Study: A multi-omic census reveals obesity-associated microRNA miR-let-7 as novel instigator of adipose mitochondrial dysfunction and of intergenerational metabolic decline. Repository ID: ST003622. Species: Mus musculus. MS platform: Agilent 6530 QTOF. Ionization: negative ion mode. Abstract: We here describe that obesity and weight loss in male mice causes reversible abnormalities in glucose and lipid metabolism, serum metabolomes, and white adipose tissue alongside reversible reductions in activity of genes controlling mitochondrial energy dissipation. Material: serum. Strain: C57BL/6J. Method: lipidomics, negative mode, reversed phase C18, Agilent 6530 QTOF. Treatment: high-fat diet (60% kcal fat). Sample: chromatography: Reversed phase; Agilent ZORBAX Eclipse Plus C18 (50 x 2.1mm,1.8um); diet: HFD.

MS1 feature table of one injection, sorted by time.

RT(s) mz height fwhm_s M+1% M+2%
696 302.998 1.2e3 3 - -
696 909.001 1.1e3 18 - -
696 687.004 1.6e3 17 - -
696 299.143 1.5e3 11 - -
696 261.136 1.1e3 10 - -
697 529.013 1.5e3 7 - -
697 554.013 1.3e3 10 - -
697 367.357 1.3e3 26 - -
697 142.114 1.2e3 3 - -
697 100.999 2.1e3 16 - -
697 225.020 1.7e3 3 - -
697 529.022 1.7e3 6 - -
697 611.019 1.3e3 6 - -
698 403.119 1.5e3 9 - -
698 239.000 1.4e3 4 - -
698 997.008 1.2e3 13 - -
699 376.099 1.9e3 6 - -
699 642.995 1.9e3 194 - -
699 102.934 1.2e3 14 - -
699 695.010 2.0e3 82 - -
700 553.032 1.6e3 36 - -
700 482.151 1.6e3 48 - -
700 745.024 1.4e3 17 - -
700 217.122 2.4e3 9 - -
700 225.996 1.7e3 40 - -
700 1043.040 1.2e3 4 - -
700 538.030 1.1e3 9 - -
701 469.203 1.9e3 5 - -
701 269.244 1.2e3 20 - -
701 146.972 1.4e3 4 - -
702 159.077 2.6e3 27 - -
702 365.031 2.3e3 2 - -
702 956.980 2.1e3 220 - -
702 225.025 1.9e3 3 - -
702 307.032 1.6e3 4 - -
702 848.985 1.5e3 63 - -
702 212.098 1.4e3 12 - -
702 146.969 1.3e3 6 - -
703 113.073 2.7e3 21 - -
703 440.992 1.6e3 2 - -
